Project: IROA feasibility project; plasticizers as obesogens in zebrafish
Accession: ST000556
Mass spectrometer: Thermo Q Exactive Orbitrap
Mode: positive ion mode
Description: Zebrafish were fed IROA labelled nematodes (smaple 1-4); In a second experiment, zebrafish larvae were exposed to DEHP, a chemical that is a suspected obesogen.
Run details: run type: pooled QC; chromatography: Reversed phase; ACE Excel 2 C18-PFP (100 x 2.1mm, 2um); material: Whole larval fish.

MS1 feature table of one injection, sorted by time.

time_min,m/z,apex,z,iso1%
16.51,85.076,9.3e4,-,-
16.54,434.465,3.9e4,-,-
16.55,85.076,1.3e5,-,-
16.57,90.526,8.8e4,-,-
16.61,81.520,3.4e4,-,-
16.62,85.076,1.2e5,-,-
16.62,422.327,7.2e4,-,-
16.62,94.065,5.4e4,-,-
16.63,190.050,4.4e4,-,-
16.63,279.158,1.9e5,-,-
16.63,436.340,6.7e4,1,28
16.64,71.086,6.8e4,-,-
16.64,113.132,4.3e4,-,-
16.64,449.337,3.6e4,1,36
16.65,167.033,9.4e4,1,10
16.65,280.161,3.6e4,-,-
16.65,803.545,3.6e4,1,52
16.65,429.240,6.4e4,1,25
16.65,83.040,3.3e4,-,-
16.66,81.520,3.3e4,-,-
16.68,81.520,4.1e4,-,-
16.69,371.100,2.0e5,1,31
16.69,223.063,1.7e5,-,-
16.69,445.120,1.1e5,1,43
16.70,633.148,2.9e5,1,63
16.70,593.159,3.9e4,1,54
16.70,642.210,3.4e4,1,58
16.70,327.324,3.2e4,-,-
16.71,402.357,5.3e4,1,27
16.77,102.535,3.8e4,-,-
16.78,81.520,4.9e4,-,-
16.80,131.533,4.3e4,-,-
16.80,758.219,3.4e4,1,72
16.82,776.228,4.0e4,1,70
16.84,90.526,9.5e4,-,-
16.85,81.520,4.8e4,-,-
16.85,369.350,1.7e5,-,-
16.85,699.594,6.2e4,-,-
16.86,198.861,4.5e4,-,-
16.86,133.076,5.0e4,-,-
16.88,370.355,5.2e4,-,-
16.89,111.066,1.5e5,-,-
16.89,90.526,9.9e4,-,-
16.89,721.573,4.8e4,-,-
16.89,130.061,4.5e4,-,-
16.91,90.976,2.1e5,-,-
16.92,74.096,6.3e4,-,-
16.92,82.945,4.8e4,-,-
16.92,167.012,4.6e4,-,-
16.92,102.074,2.7e5,-,-
16.92,102.535,4.3e4,-,-
16.93,88.076,1.7e5,-,-
16.93,80.948,1.4e5,-,-
16.93,108.081,8.0e4,-,-
16.93,72.081,6.2e4,-,-
16.93,139.097,4.1e4,-,-
16.93,100.112,3.3e4,-,-
16.94,122.547,1.2e5,-,-
16.94,167.100,8.3e4,-,-
16.94,81.520,5.1e4,-,-
16.95,123.092,1.3e5,-,-
16.95,94.065,9.3e4,-,-
16.95,330.204,8.6e4,-,-
16.95,122.096,3.9e4,-,-
16.96,114.091,4.8e4,-,-
16.96,104.107,8.4e4,-,-
16.96,158.964,4.7e4,-,-
16.96,206.894,4.3e4,-,-
16.97,206.140,5.5e4,-,-
16.97,100.076,3.6e4,-,-
16.97,339.345,1.4e5,-,-
16.97,81.520,4.7e4,-,-
16.98,225.135,4.7e4,-,-
16.98,196.864,4.4e4,-,-
16.98,146.980,2.1e5,1,6
16.98,226.951,1.3e5,-,-
16.98,216.922,1.3e5,-,-
16.98,107.967,1.0e5,-,-
16.98,230.140,8.1e4,-,-
16.98,177.113,7.3e4,-,-
16.98,141.102,4.7e4,-,-
16.99,165.113,2.4e5,-,-
17.00,102.068,3.3e4,-,-
17.01,115.086,6.6e4,-,-
17.01,112.087,2.5e5,-,-
17.01,128.081,1.8e5,-,-
17.01,151.098,1.2e5,-,-
17.01,86.060,9.1e4,-,-
17.01,142.098,5.6e4,-,-
17.01,119.081,3.4e4,-,-
17.02,154.098,1.6e5,1,7
17.02,165.078,1.5e5,-,-
17.02,127.086,7.9e4,-,-
17.02,169.085,7.6e4,-,-
17.02,181.084,3.6e4,-,-
17.02,73.052,2.7e5,-,-
17.02,80.050,2.5e5,-,-
17.02,97.052,1.5e5,-,-
17.02,114.068,1.2e5,-,-
17.02,139.074,1.0e5,-,-
